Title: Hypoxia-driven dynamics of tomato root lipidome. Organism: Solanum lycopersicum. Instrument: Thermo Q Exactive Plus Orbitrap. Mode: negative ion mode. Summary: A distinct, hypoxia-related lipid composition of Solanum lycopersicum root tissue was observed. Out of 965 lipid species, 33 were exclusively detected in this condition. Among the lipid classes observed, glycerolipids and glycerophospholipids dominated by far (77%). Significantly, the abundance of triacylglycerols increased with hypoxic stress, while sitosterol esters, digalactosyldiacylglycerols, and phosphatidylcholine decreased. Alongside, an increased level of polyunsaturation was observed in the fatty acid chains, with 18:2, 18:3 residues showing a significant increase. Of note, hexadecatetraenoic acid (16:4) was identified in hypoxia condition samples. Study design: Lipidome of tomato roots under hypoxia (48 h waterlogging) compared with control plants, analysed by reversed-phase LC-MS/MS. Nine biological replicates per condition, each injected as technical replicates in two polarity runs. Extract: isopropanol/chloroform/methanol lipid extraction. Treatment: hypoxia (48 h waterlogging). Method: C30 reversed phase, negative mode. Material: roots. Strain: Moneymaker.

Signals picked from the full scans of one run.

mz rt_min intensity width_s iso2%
113.023 30.37 2.4e5 19 -
174.860 30.37 1.6e5 169 -
213.846 30.37 1.4e5 142 -
216.848 30.37 1.4e5 145 -
182.856 30.37 8.2e4 127 -
186.113 30.37 8.1e4 886 -
299.919 30.47 1.7e5 259 -
193.815 30.47 1.0e5 58 -
100.932 30.49 6.1e5 6 -
201.801 30.52 1.9e5 80 -
179.840 30.52 1.2e5 117 -
241.758 30.57 8.0e4 46 -
112.946 30.59 1.9e5 20 -
113.024 30.59 1.7e5 14 -
212.845 30.67 1.2e5 64 -
211.846 30.67 1.1e5 144 -
367.906 30.67 7.7e4 120 -
117.935 30.70 3.1e5 5 -
113.023 30.73 2.4e5 32 -
112.980 30.73 2.0e5 41 -
117.935 30.78 3.9e5 10 -
103.039 30.78 1.9e5 65 -
273.827 30.83 1.8e5 173 -
275.824 30.86 1.9e5 151 -
139.006 30.89 6.6e4 371 -
117.918 30.97 1.1e5 57 -
162.019 31.00 1.0e5 837 -
334.855 31.05 1.6e5 172 -
116.920 31.07 3.6e5 10 -
112.980 31.07 1.9e5 30 -
112.945 31.14 2.0e5 36 -
117.935 31.16 4.8e5 12 -
117.935 31.29 5.0e5 7 -
178.858 31.29 1.4e5 102 -
157.050 31.29 7.6e4 1112 -
121.028 31.31 2.3e5 444 -
112.945 31.31 2.1e5 13 -
292.868 31.33 2.4e5 599 -
333.856 31.39 1.5e5 165 -
330.857 31.39 1.3e5 193 -
150.888 31.39 9.2e4 326 -
112.980 31.41 2.0e5 40 -
113.023 31.46 2.3e5 11 -
142.928 31.46 1.8e5 358 -
146.921 31.46 1.1e5 123 -
332.855 31.46 8.4e4 146 -
114.933 31.49 2.1e5 308 -
112.946 31.51 1.7e5 8 -
319.817 31.54 2.3e5 133 -
113.023 31.59 2.1e5 6 -
117.935 31.62 5.7e5 19 -
336.856 31.62 2.3e5 169 42
100.925 31.62 1.5e5 313 -
335.856 31.62 1.2e5 130 -
122.023 31.62 7.3e4 273 -
117.927 31.64 4.8e5 91 -
103.039 31.64 2.0e5 75 -
280.898 31.64 1.7e5 312 -
101.932 31.64 1.4e5 294 -
212.845 31.64 8.5e4 15 -
200.858 31.64 6.7e4 91 -
118.935 31.64 6.6e4 284 -
290.866 31.67 5.5e5 597 -
112.980 31.67 2.0e5 34 -
112.945 31.69 1.9e5 22 -
321.814 31.72 2.2e5 140 -
112.980 31.72 2.1e5 26 -
112.947 31.76 8.1e4 10 -
117.935 31.78 4.8e5 16 -
232.986 31.78 1.4e5 269 -
323.811 31.78 7.5e4 137 -
112.980 31.85 2.2e5 18 -
112.980 31.89 2.1e5 18 -
117.935 31.96 4.9e5 104 -
288.865 32.04 4.0e5 606 -
212.845 32.04 8.9e4 25 -
112.945 32.09 2.0e5 7 -
113.023 32.13 2.2e5 23 -
112.980 32.17 2.4e5 33 -
112.981 32.17 2.1e5 13 -
145.930 32.20 7.3e4 277 -
112.946 32.32 2.2e5 36 -
289.866 32.44 2.2e5 593 -
284.867 32.46 3.3e5 606 -
112.980 32.46 2.4e5 31 -
258.876 32.46 8.0e4 436 -
113.022 32.51 1.6e5 16 -
113.023 32.54 2.5e5 24 -
286.865 32.54 2.1e5 594 -
287.866 32.56 3.8e5 599 -
103.039 32.56 1.9e5 45 -
212.845 32.56 7.1e4 69 -
100.945 32.70 1.2e5 250 -
113.022 32.75 2.3e5 5 -
112.981 32.95 2.0e5 10 -
112.980 33.03 2.4e5 26 -
112.981 33.03 2.1e5 10 -
189.920 33.05 9.3e4 325 -
112.945 33.09 2.4e5 17 -
138.018 33.09 2.0e5 558 -
112.980 33.21 2.2e5 12 -
113.024 33.21 2.0e5 13 -
114.988 33.21 1.7e5 196 -
112.946 33.30 2.3e5 13 -
113.023 33.36 2.6e5 16 -
112.980 33.43 2.2e5 25 -
194.082 33.45 1.8e5 797 -
160.892 33.45 7.9e4 47 -
112.945 33.58 2.3e5 17 -
116.920 33.65 3.4e5 8 -
113.022 33.73 1.6e5 8 -
113.024 33.76 1.6e5 13 -
117.935 33.79 4.6e5 17 -
348.886 33.81 8.6e4 312 -
112.946 33.83 2.1e5 17 -
113.023 33.87 2.5e5 29 -
116.920 33.91 3.0e5 8 -
112.988 33.97 2.5e5 272 -
228.905 33.99 4.3e5 467 -
112.946 34.03 1.7e5 6 -
112.980 34.08 2.5e5 56 -
112.945 34.08 2.3e5 14 -
112.981 34.19 2.7e5 70 -
112.946 34.21 2.0e5 10 -
112.981 34.23 2.4e5 12 -
368.961 34.27 6.6e4 382 -
113.022 34.40 2.3e5 3 -
113.023 34.46 2.4e5 8 -
112.946 34.49 2.1e5 9 -
103.039 34.60 1.8e5 104 -
119.106 34.60 1.1e5 657 -
112.945 34.64 2.3e5 17 -
113.023 34.67 2.5e5 11 -
112.981 34.67 2.4e5 26 -
113.024 34.72 2.0e5 5 -
138.018 34.76 1.9e5 44 -
113.023 34.79 2.4e5 7 -
116.919 34.82 4.1e5 25 -
113.023 34.88 2.5e5 5 -
300.068 34.89 1.0e5 474 -
215.009 34.97 7.2e4 781 -
112.946 34.99 2.2e5 19 -
158.990 34.99 1.0e5 517 -
117.935 35.10 4.2e5 21 -
113.023 35.14 2.6e5 11 -
112.945 35.22 2.3e5 17 -
103.039 35.22 1.8e5 16 -
113.023 35.27 2.5e5 5 -
112.980 35.32 2.3e5 22 -
160.892 35.34 9.5e4 73 -
112.980 35.50 2.3e5 12 -
113.023 35.53 2.7e5 6 -
112.980 35.53 2.2e5 15 -
117.935 35.62 3.4e5 12 -
112.945 35.62 2.4e5 6 -
113.024 35.62 1.1e5 4 -
113.023 35.66 2.6e5 16 -
158.990 35.66 1.0e5 175 -
112.980 35.78 2.3e5 18 -
112.945 35.87 2.3e5 13 -
112.980 35.89 2.1e5 23 -
113.023 35.91 2.4e5 6 -
117.935 35.96 3.1e5 12 -
113.023 35.99 2.8e5 5 -
100.945 35.99 1.3e5 305 -
112.980 36.05 2.4e5 24 -
113.023 36.08 2.8e5 7 -
112.981 36.13 2.2e5 10 -
100.932 36.18 6.0e5 7 -
113.023 36.22 2.6e5 8 -
112.980 36.24 2.2e5 14 -
112.945 36.34 2.4e5 14 -
117.935 36.42 3.4e5 24 -
116.919 36.42 3.1e5 38 -
112.946 36.46 2.2e5 4 -
113.023 36.56 2.8e5 20 -
112.946 36.56 1.6e5 6 -
112.980 36.70 2.4e5 13 -
113.024 36.72 1.0e5 11 -
134.894 36.88 3.3e5 4 -
112.946 36.88 2.4e5 10 -
113.024 36.88 1.7e5 7 -
112.980 36.95 2.5e5 23 -
103.039 36.96 2.1e5 161 -
134.893 37.02 4.1e5 31 -
113.023 37.03 2.5e5 7 -
117.935 37.11 3.3e5 71 -
138.018 37.11 1.8e5 207 -
112.991 37.11 7.2e4 93 -
112.980 37.13 2.4e5 24 -
112.945 37.15 2.3e5 27 -
112.981 37.19 2.4e5 8 -
113.023 37.20 2.5e5 10 -
112.988 37.36 2.6e5 174 -
112.980 37.41 2.6e5 25 -
112.946 37.42 2.3e5 13 -
113.023 37.47 2.6e5 10 -
134.894 37.50 3.5e5 7 -
113.023 37.58 2.3e5 3 -
113.023 37.63 2.8e5 7 -
112.980 37.63 2.4e5 18 -
112.980 37.63 2.3e5 16 -
101.932 37.68 8.3e4 98 -
112.946 37.73 2.3e5 4 -
113.024 37.73 1.9e5 8 -
112.945 37.79 2.3e5 12 -
113.022 37.79 2.0e5 5 -
113.024 37.83 1.8e5 4 -
384.935 37.86 6.1e5 397 -
117.935 37.86 3.2e5 19 -
114.988 37.87 1.8e5 239 -
112.980 37.88 2.3e5 13 -
520.910 37.88 2.1e5 199 -
100.932 37.91 5.8e5 13 -
112.945 37.93 2.4e5 17 -
112.946 37.98 1.8e5 5 -
112.980 38.00 2.6e5 20 -
113.023 38.06 2.7e5 18 -
112.989 38.17 1.1e5 177 -
103.039 38.18 1.7e5 17 -
112.981 38.20 2.5e5 18 -
112.946 38.20 2.3e5 16 -
113.024 38.20 1.7e5 5 -
113.023 38.26 2.6e5 6 -
103.039 38.26 1.6e5 7 -
112.980 38.30 2.4e5 20 -
112.981 38.30 2.3e5 14 -
116.919 38.32 3.7e5 91 -
112.945 38.32 2.2e5 14 -
231.931 38.35 5.5e5 44 -
113.925 38.37 3.8e5 6 -
113.023 38.37 2.4e5 14 -
159.893 38.37 1.7e5 19 -
160.892 38.37 1.6e5 22 -
201.940 38.37 1.5e5 14 -
235.926 38.37 1.4e5 167 -
164.894 38.37 1.0e5 16 -
161.893 38.37 1.0e5 20 -
158.892 38.37 9.4e4 18 -
206.942 38.37 8.8e4 13 -
137.034 38.37 6.9e4 575 -
249.978 38.37 6.7e4 132 -
316.948 38.40 6.1e5 6 -
234.929 38.40 5.6e5 8 -
233.930 38.40 5.5e5 9 -
230.931 38.40 5.1e5 9 -
238.932 38.40 3.5e5 8 -
232.930 38.40 3.2e5 8 -
235.931 38.40 2.9e5 9 -
162.892 38.40 2.2e5 31 -
204.940 38.40 2.1e5 11 -
130.928 38.40 1.9e5 8 -
156.894 38.40 1.6e5 21 -
202.939 38.40 1.4e5 20 -
198.941 38.40 1.3e5 27 -
452.923 38.40 1.3e5 5 -
200.939 38.40 1.1e5 8 -
264.935 38.40 1.1e5 6 -
203.940 38.40 9.7e4 16 -
157.011 38.40 8.8e4 8 -
127.036 38.40 8.1e4 9 -
131.914 38.43 4.7e5 6 -
128.958 38.43 4.4e5 8 -
261.914 38.43 3.0e5 8 -
260.916 38.43 2.7e5 8 -
328.904 38.43 2.0e5 6 -
262.912 38.43 1.2e5 6 -
329.902 38.43 9.8e4 6 -
100.925 38.45 5.5e5 18 -
118.926 38.45 4.8e5 38 -
134.921 38.45 1.9e5 8 -
118.935 38.45 1.8e5 19 -
161.918 38.45 1.6e5 25 -
176.912 38.45 1.5e5 15 -
115.915 38.45 1.3e5 11 -
160.990 38.45 1.0e5 17 -
343.995 38.45 7.9e4 6 -
226.962 38.45 6.9e4 16 -
125.928 38.45 6.6e4 6 -
101.932 38.48 4.6e5 10 -
228.905 38.48 2.6e5 38 -
184.889 38.48 1.7e5 18 -
101.923 38.48 1.4e5 43 -
116.968 38.48 9.9e4 15 -
224.880 38.51 4.7e5 17 -
221.878 38.51 4.6e5 17 -
218.877 38.51 3.9e5 18 -
190.888 38.51 2.8e5 18 -
312.836 38.51 2.5e5 9 -
188.887 38.51 2.0e5 18 -
187.888 38.51 1.7e5 21 -
189.888 38.51 1.2e5 21 -
186.887 38.51 1.2e5 18 -
115.959 38.51 1.1e5 17 -
192.890 38.51 1.1e5 20 -
144.978 38.51 8.8e4 17 -
328.831 38.51 7.2e4 6 -
336.856 38.54 5.0e5 13 43
131.914 38.54 3.7e5 27 5
333.856 38.54 3.4e5 13 -
334.855 38.54 3.3e5 13 -
330.857 38.54 3.0e5 13 63
335.856 38.54 2.3e5 13 -
275.896 38.54 1.4e5 23 -
235.085 38.54 1.2e5 15 -
236.083 38.54 1.2e5 19 -
160.978 38.54 9.2e4 16 -
274.896 38.56 5.4e5 28 -
128.927 38.56 7.1e4 49 -
242.906 38.58 2.2e5 27 -
147.920 38.58 2.1e5 91 -
102.931 38.58 1.3e5 48 -
198.864 38.60 1.7e5 57 -
228.853 38.60 1.7e5 39 -
115.879 38.60 1.1e5 32 -
144.865 38.60 9.1e4 32 -
116.924 38.60 8.5e4 12 -
116.886 38.60 8.2e4 32 -
340.860 38.60 8.2e4 23 -
115.915 38.62 1.2e5 25 -
144.916 38.62 1.1e5 29 -
194.035 38.62 9.6e4 49 -
272.901 38.64 7.3e4 23 -
201.858 38.66 3.7e5 51 -
256.906 38.66 3.5e5 46 -
130.928 38.66 3.2e5 14 -
148.938 38.66 1.0e5 45 -
202.857 38.66 9.5e4 39 -
362.876 38.66 7.0e4 41 -
117.918 38.67 4.9e5 24 -
156.980 38.67 4.3e5 79 -
260.899 38.67 2.0e5 47 -
351.907 38.67 1.7e5 36 -
193.038 38.67 9.2e4 24 -
260.844 38.67 8.8e4 30 -
150.888 38.67 6.8e4 44 -
160.978 38.76 9.5e4 24 -
307.881 38.76 8.0e4 40 -
216.853 38.77 4.1e5 55 -
118.931 38.77 8.7e4 25 -
144.928 38.78 1.1e5 18 -
116.932 38.78 7.2e4 18 -
130.928 38.79 2.8e5 18 -
379.938 38.79 1.1e5 36 -
358.826 38.79 8.8e4 34 -
113.023 38.81 7.8e4 11 -
117.918 38.85 4.8e5 8 -
115.916 38.85 1.2e5 30 -
217.853 38.86 1.0e5 40 -
245.849 38.88 9.2e4 40 -
134.921 38.89 1.9e5 37 -
113.925 38.97 6.2e5 5 -
131.914 38.97 2.2e5 3 -
115.960 39.00 9.6e4 14 -
144.980 39.00 8.8e4 14 -
333.918 39.00 6.8e4 55 -
115.915 39.01 1.1e5 10 -
144.917 39.02 1.1e5 24 -
144.916 39.02 1.0e5 19 -
117.918 39.06 4.4e5 7 -
130.928 39.06 2.7e5 39 -
115.915 39.06 1.1e5 13 -
115.959 39.06 1.1e5 8 -
117.935 39.08 5.9e5 13 -
144.928 39.08 1.0e5 14 -
117.924 39.12 1.2e5 82 -
115.879 39.14 9.1e4 17 -
144.866 39.14 8.1e4 16 -
193.931 39.15 9.5e4 10 -
134.894 39.17 3.9e5 2 -
117.935 39.22 5.7e5 3 -
100.925 39.22 2.6e5 8 -
134.921 39.22 1.4e5 13 -
115.915 39.22 8.8e4 8 -
117.918 39.23 3.9e5 11 -
148.938 39.23 8.3e4 11 -
115.916 39.24 1.1e5 8 -
115.879 39.24 9.2e4 11 -
118.931 39.24 6.9e4 17 -
115.878 39.27 7.3e4 5 -
144.928 39.33 8.6e4 10 -
115.915 39.35 1.0e5 9 -
117.918 39.36 3.8e5 6 -
114.933 39.39 3.8e5 19 -
115.916 39.40 9.1e4 8 -
113.023 39.40 7.6e4 7 -
115.960 39.43 8.4e4 5 -
115.915 39.44 8.7e4 12 -
144.978 39.44 8.2e4 10 -
148.938 39.44 8.2e4 14 -
115.878 39.47 9.3e4 8 -
144.917 39.47 8.6e4 22 -
144.865 39.47 8.6e4 6 -
117.935 39.50 6.2e5 14 -
133.922 39.50 5.5e5 30 -
117.918 39.50 4.2e5 18 -
144.928 39.50 1.0e5 11 -
115.959 39.52 8.9e4 8 -
113.023 39.52 8.6e4 4 -
293.176 39.54 2.7e5 2 -
